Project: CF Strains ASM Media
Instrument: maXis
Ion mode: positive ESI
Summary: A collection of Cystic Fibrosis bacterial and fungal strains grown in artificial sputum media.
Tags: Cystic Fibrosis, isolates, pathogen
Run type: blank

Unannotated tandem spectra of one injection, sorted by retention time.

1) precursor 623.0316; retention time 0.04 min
	46.909;0.11
	207.949;0.11
	290.928;0.17
	314.941;0.12
	333.009;0.14
	333.945;0.13
	353.961;0.12
	373.960;0.16
	393.968;0.17
	395.966;0.22
	413.970;0.27
	415.973;0.22
	416.009;0.12
	416.044;0.11
	455.984;0.19
	475.992;0.28
	477.993;0.40
	540.005;0.79
	541.008;0.22
	558.021;0.38
	602.148;0.12
	623.031;1.00

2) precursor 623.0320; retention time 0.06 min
	178.065;0.15
	225.973;0.16
	274.933;0.17
	289.867;0.13
	289.940;0.18
	311.955;0.14
	331.951;0.27
	393.974;0.17
	395.970;0.14
	415.966;0.15
	455.992;0.23
	475.998;0.30
	476.961;0.12
	477.991;0.51
	478.984;0.13
	493.988;0.13
	522.274;0.13
	540.006;1.00
	541.006;0.16
	558.014;0.17
	621.372;0.17
	623.028;0.80

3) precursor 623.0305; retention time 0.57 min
	125.996;0.13
	187.963;0.09
	204.968;0.10
	250.064;0.09
	331.956;0.15
	352.037;0.10
	354.951;0.14
	374.025;0.09
	393.932;0.10
	393.978;0.30
	413.978;0.16
	415.969;0.14
	455.986;0.22
	456.998;0.16
	475.990;0.20
	477.988;0.29
	478.994;0.11
	540.004;1.00
	541.018;0.18
	558.021;0.61
	620.823;0.10
	623.032;0.84

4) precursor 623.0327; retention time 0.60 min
	120.983;0.12
	125.993;0.14
	248.977;0.14
	290.927;0.17
	334.958;0.13
	353.960;0.15
	393.411;0.15
	393.974;0.12
	404.021;0.17
	416.969;0.21
	432.019;0.14
	455.984;0.26
	456.993;0.14
	457.992;0.13
	472.370;0.13
	475.989;0.13
	477.004;0.18
	477.988;0.32
	481.490;0.13
	540.006;1.00
	558.020;0.20
	623.030;0.70

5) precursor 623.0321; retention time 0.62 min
	144.008;0.08
	269.938;0.12
	270.982;0.08
	331.956;0.11
	332.970;0.08
	333.949;0.09
	351.965;0.12
	353.961;0.14
	393.970;0.23
	413.978;0.12
	415.973;0.12
	455.984;0.11
	457.986;0.09
	475.991;0.19
	477.988;0.22
	520.003;0.10
	538.014;0.09
	540.006;0.78
	540.999;0.16
	558.020;0.23
	613.828;0.08
	623.032;1.00

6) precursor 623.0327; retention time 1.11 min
	184.964;0.12
	270.982;0.13
	271.929;0.12
	290.932;0.16
	307.944;0.13
	329.964;0.14
	331.953;0.12
	333.953;0.15
	373.979;0.12
	393.972;0.47
	414.982;0.12
	415.973;0.27
	455.990;0.15
	458.005;0.12
	469.531;0.12
	475.996;0.13
	477.993;0.32
	478.982;0.18
	520.014;0.13
	540.002;0.75
	558.018;0.48
	623.032;1.00

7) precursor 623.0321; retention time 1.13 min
	123.012;0.14
	125.000;0.13
	185.946;0.13
	204.970;0.13
	227.988;0.18
	232.919;0.15
	245.972;0.14
	272.938;0.13
	286.950;0.12
	331.960;0.15
	332.951;0.12
	373.041;0.12
	393.966;0.20
	413.971;0.15
	415.970;0.28
	475.999;0.24
	477.987;0.39
	531.239;0.13
	540.004;0.96
	541.016;0.21
	558.017;0.32
	623.029;1.00

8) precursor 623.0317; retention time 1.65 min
	125.994;0.22
	202.849;0.13
	248.981;0.12
	289.942;0.13
	316.937;0.15
	329.953;0.18
	331.966;0.14
	333.936;0.13
	352.014;0.13
	355.001;0.14
	393.967;0.35
	394.974;0.18
	413.977;0.12
	415.972;0.28
	455.988;0.18
	475.995;0.27
	477.992;0.68
	540.004;0.80
	541.013;0.34
	542.008;0.17
	558.016;0.38
	623.031;1.00

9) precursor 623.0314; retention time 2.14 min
	123.997;0.10
	166.093;0.12
	208.959;0.12
	247.943;0.11
	248.921;0.10
	269.929;0.14
	287.945;0.10
	291.939;0.16
	331.950;0.15
	333.951;0.10
	393.975;0.11
	394.962;0.10
	413.970;0.19
	433.984;0.10
	475.991;0.31
	477.994;0.43
	478.984;0.11
	483.687;0.13
	540.008;1.00
	541.006;0.17
	558.019;0.35
	623.029;0.85

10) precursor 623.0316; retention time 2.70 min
	125.990;0.27
	287.954;0.15
	289.963;0.15
	290.926;0.22
	329.955;0.18
	331.952;0.29
	353.957;0.18
	374.941;0.15
	393.971;0.30
	404.068;0.17
	413.963;0.19
	455.991;0.21
	457.976;0.29
	475.998;0.18
	477.988;0.50
	491.861;0.24
	496.993;0.15
	540.003;1.00
	541.007;0.27
	558.006;0.32
	558.038;0.24
	623.035;0.81

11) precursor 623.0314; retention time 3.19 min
	140.009;0.12
	267.951;0.11
	289.947;0.13
	290.928;0.12
	309.951;0.11
	312.975;0.12
	331.957;0.38
	353.725;0.12
	360.162;0.11
	393.980;0.28
	394.998;0.12
	395.081;0.14
	396.964;0.11
	415.968;0.22
	475.991;0.22
	477.985;0.47
	540.006;1.00
	540.992;0.12
	558.014;0.18
	559.014;0.13
	590.063;0.14
	623.031;0.66

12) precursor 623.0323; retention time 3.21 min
	125.992;0.13
	213.013;0.15
	223.000;0.13
	225.961;0.14
	232.989;0.14
	245.941;0.16
	260.936;0.13
	269.939;0.13
	306.928;0.13
	313.954;0.13
	331.952;0.22
	332.000;0.13
	333.946;0.14
	364.878;0.13
	455.981;0.32
	476.003;0.42
	477.990;0.33
	500.002;0.14
	540.007;1.00
	541.010;0.18
	558.025;0.38
	623.034;0.89

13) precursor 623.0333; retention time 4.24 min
	98.954;0.16
	247.945;0.15
	267.030;0.14
	286.203;0.17
	289.952;0.14
	292.925;0.15
	316.944;0.14
	351.954;0.17
	354.958;0.15
	373.969;0.15
	396.979;0.14
	415.974;0.15
	455.987;0.28
	457.980;0.19
	475.993;0.33
	476.991;0.15
	477.997;0.27
	478.996;0.15
	540.001;0.77
	541.003;0.17
	558.016;0.34
	623.029;1.00

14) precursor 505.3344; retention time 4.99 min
	166.926;0.10
	194.930;0.10
	198.992;0.12
	208.855;0.11
	246.899;0.12
	253.920;0.11
	256.903;0.15
	281.881;0.15
	320.952;0.10
	322.935;0.12
	330.925;0.13
	332.953;0.12
	337.371;0.09
	339.302;0.12
	369.040;0.14
	396.884;0.09
	408.066;0.12
	411.390;0.09
	433.288;0.11
	441.140;0.10
	454.305;0.15
	505.336;1.00

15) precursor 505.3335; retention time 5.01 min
	97.100;0.15
	171.100;0.06
	190.954;0.12
	193.022;0.10
	200.875;0.11
	219.016;0.14
	256.871;0.09
	261.020;0.10
	287.975;0.11
	320.105;0.05
	324.183;0.05
	358.813;0.10
	363.880;0.11
	374.859;0.08
	383.795;0.11
	413.255;0.06
	416.794;0.12
	440.310;0.07
	445.157;0.07
	447.307;0.07
	492.496;0.07
	505.333;1.00

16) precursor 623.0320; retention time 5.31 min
	125.998;0.13
	245.934;0.24
	265.953;0.11
	309.951;0.13
	311.967;0.17
	313.063;0.12
	326.797;0.12
	330.007;0.12
	351.963;0.19
	374.975;0.11
	391.981;0.13
	414.972;0.14
	455.995;0.13
	457.110;0.11
	475.994;0.12
	477.989;0.61
	518.257;0.11
	540.013;1.00
	540.994;0.15
	558.013;0.29
	581.720;0.12
	623.033;0.96

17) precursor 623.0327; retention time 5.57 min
	188.004;0.18
	268.983;0.18
	269.936;0.16
	292.925;0.18
	296.984;0.15
	331.965;0.21
	333.955;0.18
	384.937;0.15
	393.977;0.31
	413.981;0.21
	415.975;0.60
	455.991;0.27
	456.993;0.28
	476.000;0.38
	477.992;0.56
	478.987;0.20
	540.002;0.70
	558.020;0.58
	560.025;0.15
	560.068;0.15
	621.418;0.62
	623.036;1.00

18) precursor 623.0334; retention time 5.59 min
	87.998;0.13
	185.080;0.10
	246.990;0.11
	274.923;0.11
	285.948;0.16
	332.026;0.10
	352.942;0.14
	393.968;0.23
	413.973;0.16
	430.781;0.11
	449.336;0.12
	455.991;0.23
	456.039;0.10
	475.996;0.14
	477.991;0.33
	533.932;0.12
	540.009;0.35
	541.154;0.12
	558.018;0.34
	621.314;0.11
	621.414;1.00
	623.029;0.53

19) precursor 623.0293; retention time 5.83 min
	168.007;0.20
	199.104;0.19
	229.124;0.18
	268.928;0.18
	269.941;0.19
	311.953;0.19
	328.067;0.18
	329.962;0.20
	345.906;0.21
	353.940;0.18
	373.973;0.20
	393.973;0.30
	395.974;0.17
	411.974;0.19
	414.957;0.18
	475.995;0.41
	477.986;0.68
	540.007;0.87
	557.863;0.21
	558.015;0.23
	621.414;0.26
	623.031;1.00

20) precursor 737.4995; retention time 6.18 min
	149.019;0.10
	153.087;0.10
	184.070;0.12
	221.104;0.12
	254.826;0.11
	291.212;0.11
	317.011;0.11
	337.272;0.09
	369.016;0.10
	375.764;0.11
	437.186;0.12
	442.197;0.11
	471.169;0.12
	496.067;0.10
	514.868;0.11
	609.972;0.13
	627.958;0.11
	646.711;0.10
	699.034;0.10
	703.234;0.11
	734.997;0.10
	737.502;1.00

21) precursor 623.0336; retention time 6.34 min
	168.002;0.15
	199.202;0.16
	263.928;0.15
	265.037;0.15
	309.943;0.16
	351.959;0.18
	392.036;0.15
	393.966;0.39
	415.973;0.23
	454.916;0.15
	455.986;0.15
	457.992;0.23
	459.097;0.14
	461.797;0.15
	475.998;0.23
	477.990;0.35
	494.020;0.17
	540.005;1.00
	558.013;0.27
	559.012;0.21
	621.409;0.19
	623.037;0.64

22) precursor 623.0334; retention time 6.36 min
	99.057;0.17
	125.992;0.20
	147.118;0.23
	185.949;0.18
	247.943;0.17
	269.934;0.20
	273.028;0.17
	287.944;0.23
	329.954;0.18
	332.939;0.20
	351.961;0.21
	371.971;0.17
	373.961;0.17
	393.971;0.40
	394.953;0.18
	416.952;0.19
	475.989;0.44
	540.005;0.73
	542.444;0.18
	558.023;0.22
	558.060;0.23
	623.035;1.00

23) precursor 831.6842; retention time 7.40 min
	112.078;0.15
	121.851;0.12
	173.082;0.10
	184.072;1.00
	252.275;0.13
	264.257;0.15
	265.309;0.14
	301.136;0.11
	393.186;0.11
	436.971;0.09
	438.972;0.15
	443.142;0.09
	446.912;0.12
	543.997;0.09
	601.519;0.10
	630.620;0.12
	630.697;0.10
	631.062;0.12
	661.589;0.09
	670.633;0.10
	710.423;0.12
	829.664;0.11

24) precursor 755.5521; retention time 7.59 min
	104.049;0.07
	125.001;0.17
	184.074;1.00
	185.075;0.08
	214.946;0.07
	218.919;0.07
	222.893;0.07
	227.796;0.07
	230.121;0.09
	243.282;0.07
	258.146;0.11
	271.129;0.07
	285.148;0.07
	305.109;0.08
	316.127;0.07
	321.034;0.08
	342.200;0.08
	426.163;0.08
	468.046;0.07
	476.122;0.07
	517.261;0.08
	662.094;0.07

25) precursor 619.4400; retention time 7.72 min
	87.039;0.16
	127.145;0.18
	183.033;0.16
	185.944;0.17
	238.135;0.17
	242.929;0.18
	247.999;0.16
	264.264;0.16
	289.938;0.16
	329.958;0.17
	331.958;0.20
	332.935;0.15
	354.945;0.17
	393.974;0.34
	413.979;0.18
	415.968;0.19
	475.985;0.32
	477.988;0.28
	540.015;1.00
	541.004;0.18
	558.020;0.27
	619.437;1.00

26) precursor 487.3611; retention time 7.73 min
	97.994;0.11
	217.964;0.08
	237.161;0.07
	246.125;0.15
	266.190;0.11
	425.782;0.09
	440.894;0.05
	449.719;0.10
	467.289;0.09
	485.358;0.12
	487.360;1.00

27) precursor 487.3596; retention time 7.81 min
	103.055;0.12
	145.049;0.09
	181.083;0.06
	191.072;0.14
	197.972;0.10
	213.015;0.13
	243.022;0.08
	264.273;0.08
	276.828;0.09
	293.053;0.13
	321.247;0.09
	361.158;0.08
	410.817;0.10
	439.204;0.06
	469.280;0.12
	482.100;0.05
	485.068;0.11
	487.363;1.00

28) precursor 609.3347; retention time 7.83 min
	89.057;0.10
	116.989;0.12
	133.085;0.12
	147.128;0.11
	169.015;0.10
	225.064;0.06
	263.162;0.08
	277.142;0.11
	279.237;0.11
	305.164;0.07
	342.057;0.10
	352.353;0.09
	376.211;0.10
	380.933;0.07
	465.284;0.10
	476.235;0.10
	476.768;0.07
	508.715;0.06
	582.966;0.07
	585.421;0.07
	606.985;0.11
	609.340;1.00

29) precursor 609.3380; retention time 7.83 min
	109.101;0.11
	123.120;0.12
	131.070;0.08
	158.063;0.13
	176.063;0.08
	196.863;0.06
	211.940;0.08
	247.301;0.10
	283.258;0.10
	286.176;0.07
	301.076;0.09
	311.191;0.09
	329.115;0.07
	371.736;0.11
	373.198;0.11
	447.227;0.07
	488.942;0.09
	590.193;0.08
	600.076;0.07
	606.560;0.06
	607.760;0.06
	609.340;1.00

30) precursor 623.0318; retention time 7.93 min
	64.938;0.12
	146.004;0.13
	165.872;0.12
	247.930;0.13
	264.267;0.12
	269.936;0.14
	308.951;0.17
	311.272;0.13
	349.962;0.13
	362.043;0.16
	374.024;0.13
	393.971;0.17
	413.975;0.14
	415.981;0.12
	456.991;0.15
	475.993;0.22
	477.990;0.16
	478.994;0.18
	540.005;1.00
	541.012;0.16
	558.008;0.15
	623.029;0.37

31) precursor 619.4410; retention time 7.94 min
	104.071;0.27
	125.990;0.25
	241.942;0.24
	263.053;0.25
	282.148;0.26
	287.941;0.23
	288.012;0.38
	291.942;0.46
	311.000;0.27
	331.966;0.28
	393.973;0.29
	414.969;0.28
	417.748;0.28
	422.115;0.26
	455.985;0.60
	475.990;0.48
	477.984;0.59
	540.010;0.68
	558.019;0.61
	567.183;0.28
	569.031;0.24
	619.440;1.00

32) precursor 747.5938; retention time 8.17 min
	75.069;0.12
	121.097;0.14
	146.988;0.09
	165.164;0.10
	184.074;1.00
	186.077;0.12
	312.360;0.12
	365.976;0.13
	402.923;0.09
	409.051;0.12
	416.985;0.11
	429.260;0.11
	436.979;0.10
	439.784;0.16
	460.764;0.15
	482.717;0.10
	546.629;0.11
	605.556;0.26
	606.551;0.20
	686.435;0.10
	745.122;0.10
	747.594;0.21

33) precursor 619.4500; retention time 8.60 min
	104.111;0.30
	117.092;1.00
	233.173;0.25
	267.189;0.24
	307.279;0.21
	341.178;0.35
	353.964;0.28
	371.690;0.32
	425.302;0.21
	441.916;0.22
	451.309;0.35
	454.830;0.19
	467.250;0.24
	477.993;0.19
	491.309;0.19
	492.354;0.24
	505.010;0.23
	523.414;0.27
	528.639;0.20
	539.991;0.27
	556.276;0.28
	616.583;0.29

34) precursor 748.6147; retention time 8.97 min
	131.068;0.10
	139.114;0.11
	184.073;1.00
	185.026;0.10
	185.084;0.12
	191.028;0.11
	233.185;0.10
	277.079;0.11
	366.801;0.15
	444.913;0.11
	463.014;0.10
	469.309;0.11
	482.323;0.11
	504.300;0.10
	604.559;0.13
	605.549;0.29
	606.558;0.13
	607.549;0.10
	609.275;0.11
	642.608;0.10
	691.454;0.14
	748.612;0.13

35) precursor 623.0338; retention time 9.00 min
	100.994;0.13
	145.083;0.14
	223.045;0.14
	236.100;0.13
	251.111;0.13
	290.931;0.14
	298.170;0.14
	331.008;0.13
	393.967;0.25
	393.973;0.23
	413.263;0.13
	413.968;0.15
	461.229;0.13
	477.993;0.34
	540.012;0.65
	541.004;0.22
	549.206;0.13
	558.011;0.21
	560.020;0.15
	582.593;0.13
	621.515;0.15
	623.035;1.00

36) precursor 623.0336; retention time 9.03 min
	97.102;0.18
	160.802;0.19
	184.899;0.24
	206.967;0.19
	269.962;0.21
	305.321;0.21
	331.958;0.24
	353.955;0.16
	370.952;0.20
	373.969;0.19
	414.027;0.19
	414.962;0.17
	475.147;0.19
	475.993;0.20
	476.995;0.20
	477.987;0.16
	485.293;0.20
	503.926;0.17
	522.488;0.17
	540.005;0.47
	549.780;0.24
	623.030;1.00

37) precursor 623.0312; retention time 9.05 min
	147.959;0.38
	208.961;0.28
	237.154;0.32
	240.904;0.32
	242.285;0.31
	249.118;0.36
	264.265;0.42
	313.267;0.39
	317.287;0.31
	339.301;0.41
	351.958;0.33
	387.233;0.31
	393.974;0.29
	421.176;0.35
	448.304;0.31
	457.981;0.50
	475.994;0.44
	477.991;0.59
	497.990;0.31
	540.003;1.00
	621.428;0.37
	623.031;0.96

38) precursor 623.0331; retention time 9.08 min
	97.067;0.10
	131.107;0.12
	184.073;0.11
	208.976;0.14
	265.289;0.14
	290.927;0.12
	292.928;0.14
	306.945;0.11
	325.197;0.11
	393.968;0.33
	475.999;0.17
	477.995;0.11
	478.964;0.11
	512.413;0.13
	529.888;0.11
	538.120;0.16
	540.007;0.38
	558.013;0.33
	602.919;0.12
	619.351;0.12
	620.362;0.11
	623.036;1.00

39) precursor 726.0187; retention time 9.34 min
	159.135;0.08
	171.102;0.09
	175.133;0.10
	186.123;0.09
	205.103;0.08
	215.144;0.14
	233.181;0.10
	244.168;0.07
	350.201;0.06
	360.747;0.07
	607.386;0.11
	627.523;0.11
	663.452;0.12
	664.457;0.10
	665.461;0.08
	666.481;0.11
	667.495;0.08
	685.435;1.00
	685.521;0.07
	686.444;0.44
	686.535;0.10
	687.436;0.13

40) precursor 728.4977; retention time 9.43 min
	184.075;0.12
	186.121;0.23
	188.899;0.11
	215.154;0.14
	233.176;0.13
	244.108;0.12
	244.161;0.15
	254.921;0.13
	265.276;0.10
	349.265;0.11
	368.238;0.11
	542.527;0.11
	589.518;0.17
	603.601;0.13
	685.435;1.00
	685.993;0.13
	686.438;0.71
	687.438;0.21
	725.553;0.11
	726.505;0.14
	726.565;0.15
	728.490;0.11

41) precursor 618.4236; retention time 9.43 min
	87.044;0.76
	175.135;0.56
	205.103;0.48
	216.113;0.44
	242.282;0.73
	262.254;0.43
	264.266;0.54
	283.104;0.43
	313.274;0.56
	387.205;0.49
	398.735;0.47
	414.840;0.45
	429.275;0.46
	436.310;0.49
	463.322;0.59
	491.303;0.69
	517.708;0.45
	523.628;0.46
	558.036;0.70
	607.201;0.45
	615.532;0.59
	616.589;1.00

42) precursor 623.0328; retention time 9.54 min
	152.100;0.25
	200.857;0.24
	264.264;0.67
	268.989;0.24
	284.809;0.31
	287.947;0.26
	311.945;0.27
	329.967;0.29
	351.291;0.23
	411.979;0.25
	413.964;0.28
	455.992;0.50
	474.812;0.25
	475.993;0.25
	477.993;0.74
	509.487;0.33
	520.004;0.25
	539.999;0.89
	541.019;0.45
	558.017;0.48
	621.415;0.38
	623.030;1.00

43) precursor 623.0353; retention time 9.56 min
	97.028;0.19
	115.077;0.20
	132.037;0.22
	157.122;0.17
	185.884;0.19
	189.052;0.19
	264.269;0.17
	265.292;0.18
	268.983;0.19
	274.933;0.21
	349.223;0.20
	371.970;0.18
	395.970;0.26
	413.979;0.28
	457.984;0.21
	475.997;0.17
	477.990;0.40
	500.460;0.18
	540.007;0.84
	558.018;0.19
	619.365;0.29
	623.031;1.00

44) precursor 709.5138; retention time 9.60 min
	50.945;0.10
	125.014;0.10
	126.123;0.10
	131.036;0.10
	184.073;1.00
	185.080;0.10
	341.120;0.09
	371.154;0.10
	381.298;0.09
	384.757;0.11
	471.130;0.09
	495.256;0.14
	497.279;0.10
	506.333;0.09
	551.325;0.18
	607.394;0.29
	608.383;0.12
	609.392;0.11
	663.453;0.18
	664.452;0.19
	706.457;0.09
	707.373;0.09

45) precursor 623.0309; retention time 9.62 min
	94.067;0.32
	97.073;0.43
	147.104;0.34
	173.152;0.35
	208.126;0.35
	227.967;0.33
	264.269;0.44
	274.943;0.35
	287.001;0.32
	289.975;0.28
	316.983;0.31
	349.963;0.38
	377.230;0.31
	393.970;0.50
	413.976;0.45
	475.987;0.40
	477.995;0.60
	500.527;0.29
	540.004;1.00
	541.016;0.31
	579.100;0.32
	623.028;0.77

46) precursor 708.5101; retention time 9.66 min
	101.057;0.07
	115.077;0.10
	133.085;0.08
	135.120;0.07
	184.074;1.00
	186.082;0.08
	211.035;0.07
	483.340;0.08
	495.265;0.13
	551.320;0.09
	552.326;0.08
	553.074;0.07
	607.389;0.09
	607.573;0.07
	608.413;0.08
	609.405;0.08
	663.451;0.23
	664.457;0.07
	665.456;0.07
	687.466;0.08
	691.627;0.07
	706.444;0.07

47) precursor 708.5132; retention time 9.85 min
	118.095;0.12
	134.979;0.10
	158.824;0.11
	184.075;1.00
	185.077;0.11
	186.077;0.10
	233.960;0.13
	255.153;0.11
	265.250;0.14
	282.803;0.10
	342.771;0.11
	345.045;0.11
	437.915;0.13
	497.263;0.13
	564.503;0.13
	567.260;0.10
	607.394;0.11
	663.463;0.14
	665.465;0.12
	705.525;0.12
	706.470;0.10
	706.537;0.12

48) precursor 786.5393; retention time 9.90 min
	117.090;0.14
	124.088;0.06
	175.137;0.14
	177.120;0.07
	184.073;1.00
	186.123;0.11
	214.143;0.08
	215.144;0.06
	218.922;0.06
	233.175;0.17
	244.165;0.11
	282.185;0.06
	291.216;0.08
	566.990;0.06
	617.509;0.08
	689.636;0.08
	690.657;0.07
	725.538;0.07
	763.120;0.06
	783.573;0.10
	784.594;0.18
	786.542;0.18

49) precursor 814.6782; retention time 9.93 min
	103.106;0.12
	111.066;0.17
	125.001;0.12
	135.123;0.11
	146.981;0.13
	184.073;1.00
	185.077;0.23
	193.108;0.15
	204.131;0.11
	264.180;0.13
	264.270;0.45
	265.272;0.18
	282.287;0.11
	283.281;0.11
	370.374;0.12
	604.599;0.19
	611.579;0.11
	616.606;0.22
	617.611;0.28
	618.614;0.24
	634.606;0.16
	767.083;0.12

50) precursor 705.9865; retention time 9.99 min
	87.044;0.08
	88.052;0.12
	108.086;0.11
	117.093;0.14
	131.041;0.08
	175.133;0.16
	180.885;0.09
	184.074;1.00
	189.132;0.08
	198.863;0.08
	233.174;0.13
	291.209;0.09
	377.272;0.09
	415.285;0.08
	449.315;0.11
	476.712;0.09
	493.132;0.09
	606.555;0.10
	622.020;0.09
	663.448;0.17
	664.454;0.13
	702.549;0.08

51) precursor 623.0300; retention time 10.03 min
	212.925;0.14
	220.959;0.13
	226.821;0.13
	264.268;0.43
	338.343;0.23
	359.429;0.12
	393.965;0.13
	452.040;0.13
	455.984;0.33
	456.990;0.19
	457.359;0.13
	477.271;0.14
	477.984;0.34
	511.332;0.15
	540.004;1.00
	541.009;0.19
	558.007;0.19
	575.392;0.13
	596.350;0.16
	620.379;0.22
	620.427;0.15
	623.033;0.67

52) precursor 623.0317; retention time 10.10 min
	125.993;0.27
	247.933;0.26
	250.976;0.26
	264.266;0.44
	264.946;0.25
	268.289;0.40
	282.278;0.61
	284.806;0.44
	373.275;0.29
	393.976;0.28
	413.181;0.33
	438.222;0.25
	458.969;0.28
	475.997;0.27
	477.985;0.26
	478.051;0.31
	540.005;1.00
	558.023;0.95
	559.015;0.36
	620.368;0.35
	621.440;0.29
	623.032;0.56

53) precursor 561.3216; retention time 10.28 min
	134.027;0.12
	166.937;0.15
	167.042;0.10
	183.143;0.12
	242.270;0.13
	281.291;0.12
	281.341;0.10
	282.278;0.86
	282.322;0.12
	307.276;0.10
	309.328;0.22
	310.309;1.00
	313.294;0.11
	327.337;0.14
	327.387;0.11
	349.234;0.13
	443.305;0.10
	533.160;0.15
	540.543;0.14
	559.382;0.36
	559.519;0.30
	561.327;0.61

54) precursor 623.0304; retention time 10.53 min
	96.045;0.23
	107.090;0.24
	123.993;0.24
	143.067;0.23
	248.989;0.26
	252.271;0.21
	262.254;0.31
	264.268;0.86
	282.322;0.25
	300.033;0.22
	331.970;0.24
	402.750;0.23
	413.973;0.29
	455.981;0.27
	540.012;0.56
	541.011;0.22
	558.019;0.29
	579.290;0.23
	619.367;0.44
	620.367;0.32
	621.451;0.28
	623.031;1.00

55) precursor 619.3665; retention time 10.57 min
	124.086;0.23
	125.991;0.24
	209.117;0.21
	246.914;0.21
	247.236;0.20
	252.256;0.19
	264.269;0.43
	311.949;0.22
	349.948;0.20
	352.940;0.21
	365.216;0.21
	455.991;0.26
	475.990;0.24
	477.989;0.35
	489.703;0.19
	540.000;0.51
	558.014;0.37
	559.517;0.48
	560.516;0.25
	616.601;0.20
	617.507;0.30
	619.373;1.00

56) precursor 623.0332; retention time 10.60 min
	188.007;0.30
	250.258;0.29
	262.254;0.42
	264.268;0.80
	265.269;0.52
	266.988;0.34
	289.941;0.30
	308.319;0.30
	311.295;0.29
	340.353;0.51
	352.948;0.32
	353.949;0.31
	436.061;0.30
	475.992;0.80
	477.988;0.56
	478.984;0.32
	540.012;1.00
	558.012;0.30
	619.391;0.35
	620.368;0.49
	620.920;0.38
	623.032;0.91

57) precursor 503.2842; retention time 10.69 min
	58.940;0.10
	123.014;0.08
	174.127;0.13
	254.227;0.13
	265.308;0.08
	293.305;0.11
	300.798;0.09
	300.877;0.15
	310.826;0.13
	317.312;0.11
	377.249;0.07
	399.224;0.09
	415.231;0.16
	445.232;0.08
	446.382;0.09
	457.277;0.24
	458.269;0.12
	458.295;0.09
	501.363;0.11
	501.425;0.12
	501.532;0.12
	503.280;1.00

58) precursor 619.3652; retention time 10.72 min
	176.081;0.30
	186.961;0.25
	262.247;0.28
	264.269;0.38
	290.009;0.25
	331.956;0.30
	346.276;0.26
	380.325;0.47
	393.982;0.29
	475.992;0.27
	477.010;0.26
	477.983;0.58
	478.976;0.32
	479.059;0.27
	517.442;0.30
	540.001;0.36
	558.029;0.40
	559.523;0.28
	616.578;0.34
	616.622;0.26
	617.427;0.40
	619.371;1.00

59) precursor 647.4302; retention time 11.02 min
	171.121;0.14
	196.863;0.11
	243.282;0.16
	264.268;1.00
	265.272;0.30
	265.302;0.12
	282.280;0.35
	282.312;0.15
	302.303;0.12
	361.309;0.13
	366.973;0.12
	393.237;0.20
	460.188;0.16
	497.077;0.13
	515.357;0.15
	558.530;0.16
	587.562;0.16
	589.480;0.12
	603.401;0.15
	644.517;0.11
	644.547;0.12
	645.543;0.11

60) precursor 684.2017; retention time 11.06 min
	147.064;0.19
	149.046;0.29
	207.033;0.19
	221.083;0.31
	222.084;0.19
	223.062;0.23
	225.042;0.34
	239.095;0.30
	240.095;0.17
	285.010;0.14
	299.065;0.21
	341.017;0.35
	355.069;0.71
	356.073;0.19
	359.028;1.00
	360.033;0.39
	361.025;0.33
	418.999;0.24
	429.090;0.57
	430.090;0.25
	431.088;0.32
	432.086;0.16
